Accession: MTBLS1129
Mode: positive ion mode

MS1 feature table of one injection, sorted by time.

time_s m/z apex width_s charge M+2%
365 282.903 4.6e3 19 - -
365 354.280 2.9e3 3 - -
365 606.553 2.8e3 28 - -
366 257.979 3.7e3 5 - -
366 125.083 3.3e3 6 - -
366 229.139 3.2e3 7 - -
366 473.196 2.5e3 5 - -
366 466.293 1.6e4 3 1 -
366 330.336 1.4e4 3 1 -
367 235.169 1.6e4 3 - -
367 448.340 1.4e4 3 1 -
367 386.326 7.1e3 3 1 -
367 363.289 7.4e3 4 1 -
368 528.307 5.2e3 3 1 -
368 125.087 3.3e3 3 - -
368 273.646 6.6e3 4 - -
368 504.307 6.1e3 3 - -
368 479.260 5.3e3 3 - -
368 530.320 4.3e3 4 1 -
368 332.329 3.6e3 3 1 -
369 492.240 4.6e3 3 - -
369 365.133 2.5e3 4 - -
369 455.294 6.6e3 3 1 -
369 246.623 6.1e3 2 2 -
369 476.273 5.5e3 4 1 -
369 257.979 3.2e3 2 - -
369 570.354 6.5e3 3 1 -
369 476.278 5.5e3 3 - -
369 301.075 4.0e3 49 - -
369 292.656 2.8e3 3 2 -
369 304.656 2.6e3 3 2 -
369 449.194 2.5e3 3 - -
370 546.355 1.1e4 3 1 -
370 462.298 1.6e4 3 1 -
370 286.310 5.4e3 3 - -
370 279.233 1.7e4 4 1 -
370 603.298 4.1e3 4 - -
370 496.567 2.1e4 3 - -
370 309.625 1.1e4 3 2 -
370 597.281 7.1e3 3 1 -
370 276.654 6.0e3 4 2 -
370 240.099 4.9e3 4 - -
370 268.660 4.2e3 2 - -
370 603.289 4.1e3 8 - -
370 534.296 3.8e3 3 1 -
370 564.318 3.8e3 4 1 -
370 515.312 3.1e3 3 2 -
370 268.301 2.8e3 2 - -
371 184.072 1.1e4 2 - -
371 281.247 3.8e3 4 - -
371 336.220 3.7e3 4 - -
371 301.633 3.6e3 3 2 -
371 105.110 2.8e3 5 - -
371 318.627 2.7e3 4 - -
372 257.979 3.1e3 4 - -
372 371.766 2.6e3 32 - -
372 229.139 3.3e3 12 - -
372 125.083 3.1e3 5 - -
373 217.107 3.7e3 6 - -
373 273.955 3.4e3 2 - -
373 437.188 2.9e3 4 - -
373 435.283 2.7e3 10 - -
373 184.003 1.0e4 5 - -
373 884.590 5.5e3 3 1 19
374 451.313 3.6e3 3 2 -
374 168.026 2.6e3 5 - -
374 217.104 3.7e3 4 - -
374 125.087 3.6e3 3 - -
374 840.565 1.9e4 3 1 13
374 271.633 4.2e3 3 2 -
374 542.257 3.3e3 3 - -
374 845.522 3.2e3 3 1 -
374 415.346 3.0e3 3 - -
374 429.302 2.6e3 4 2 -
375 414.336 1.1e4 3 1 -
375 332.330 9.9e3 3 1 -
375 499.213 4.7e3 4 - -
375 231.907 4.7e3 7 - -
375 303.232 2.9e3 4 - -
375 801.496 8.6e3 3 1 11
375 61.008 6.2e3 184 - -
375 548.297 6.9e3 3 1 -
375 630.307 4.5e3 3 1 -
375 481.204 3.8e3 3 - -
375 334.631 2.9e3 3 2 -
376 757.468 2.0e4 3 1 -
376 661.264 1.0e4 4 - -
376 398.328 2.7e3 4 - -
376 645.300 8.8e3 4 1 26
376 363.288 8.7e3 5 - -
376 331.136 5.2e3 4 - -
376 297.260 3.9e3 3 - -
376 735.483 3.0e3 3 - -
376 605.308 1.8e4 4 - -
376 336.310 1.5e4 3 1 -
376 329.209 7.7e3 4 1 -
376 316.232 4.9e3 4 - -
376 288.600 4.8e3 3 - -
376 375.205 4.4e3 4 1 -
376 560.224 4.0e3 3 - -
376 265.600 3.8e3 3 - -
376 125.086 3.2e3 1 - -
376 780.548 3.1e3 5 1 -
376 530.323 3.1e3 5 - -
376 622.200 2.9e3 3 - -
376 773.443 2.7e3 4 1 -
377 538.244 1.2e4 3 1 -
377 151.096 9.5e3 3 1 -
377 490.222 9.1e3 3 1 -
377 433.234 6.6e3 3 1 -
377 282.277 6.6e3 2 - -
377 691.462 5.5e3 3 - -
377 708.756 5.2e3 2 - -
377 380.336 4.5e3 3 - -
377 510.214 4.5e3 3 - -
377 611.248 4.5e3 7 - -
377 945.528 4.3e3 3 1 -
377 258.130 3.7e3 5 - -
377 561.146 3.3e3 4 - -
377 352.305 3.2e3 3 - -
377 265.596 3.2e3 3 - -
377 306.127 2.7e3 7 - -
377 165.104 2.7e3 3 - -
377 255.628 1.1e4 3 2 -
377 473.268 9.6e3 3 2 -
377 454.679 6.1e3 2 - -
377 729.417 4.7e3 4 1 -
377 390.337 6.9e3 3 1 -
377 259.147 4.8e3 3 - -
377 472.213 4.2e3 4 - -
377 537.288 2.7e3 1 - -
378 664.725 9.7e3 3 - -
378 540.317 4.1e3 3 2 -
378 578.801 3.7e3 4 2 -
378 587.304 3.7e3 6 - -
378 987.571 1.4e4 2 1 12
378 513.261 1.2e4 3 2 -
378 647.436 1.1e4 4 - -
378 486.300 8.8e3 3 2 -
378 505.275 7.0e3 3 2 -
378 685.391 6.9e3 4 1 -
378 343.194 3.1e3 3 - -
378 506.278 3.0e3 3 - -
378 971.590 2.8e3 2 - -
378 463.763 2.7e3 3 - -
378 595.262 6.2e3 4 1 -
378 482.740 5.2e3 4 2 -
378 342.335 4.5e3 3 - -
378 648.448 4.0e3 3 - -
378 752.942 3.9e3 2 - -
378 472.767 3.2e3 2 - -
378 298.145 2.9e3 4 - -
378 681.231 2.5e3 5 - -
379 765.979 1.3e4 3 2 -
379 599.439 1.2e4 3 1 -
379 498.091 9.2e3 2 - -
379 797.476 8.0e3 3 2 -
379 805.464 6.9e3 3 2 -
379 258.643 6.4e3 4 - -
379 997.677 4.9e3 2 1 -
379 522.795 4.8e3 3 - -
379 524.804 4.3e3 3 - -
379 502.013 4.0e3 3 - -
379 517.312 3.4e3 3 2 -
379 327.123 3.2e3 5 - -
379 304.610 3.1e3 4 - -
379 291.617 2.9e3 3 - -
379 319.608 2.9e3 3 - -
379 136.930 2.6e3 4 - -
379 311.621 2.6e3 4 - -
379 502.347 2.0e4 4 1 -
379 280.170 1.7e4 4 - -
379 603.409 1.2e4 4 - -
379 356.527 1.1e4 3 3 -
379 289.177 1.1e4 4 2 -
379 177.957 9.8e3 5 - -
379 557.799 9.7e3 3 2 -
379 318.118 7.8e3 5 - -
379 318.614 7.8e3 2 - -
379 267.943 7.5e3 3 - -
379 641.367 7.4e3 4 1 -
379 297.149 6.5e3 3 2 -
379 277.665 6.3e3 4 - -
379 534.790 5.8e3 3 1 -
379 557.289 4.8e3 4 - -
379 570.266 4.5e3 4 - -
379 788.987 4.3e3 3 2 -
379 351.201 4.0e3 3 3 -
379 515.546 3.3e3 2 - -
379 543.274 3.0e3 3 2 -
379 648.272 3.0e3 5 1 -
379 290.176 2.9e3 4 - -
379 319.127 2.7e3 3 - -
379 485.780 2.7e3 3 - -
379 148.532 2.5e3 5 - -
379 184.072 1.8e4 4 - -
379 301.634 1.7e4 4 2 -
379 620.690 1.5e4 3 - -
379 524.299 1.4e4 3 1 -
379 475.215 1.1e4 4 - -
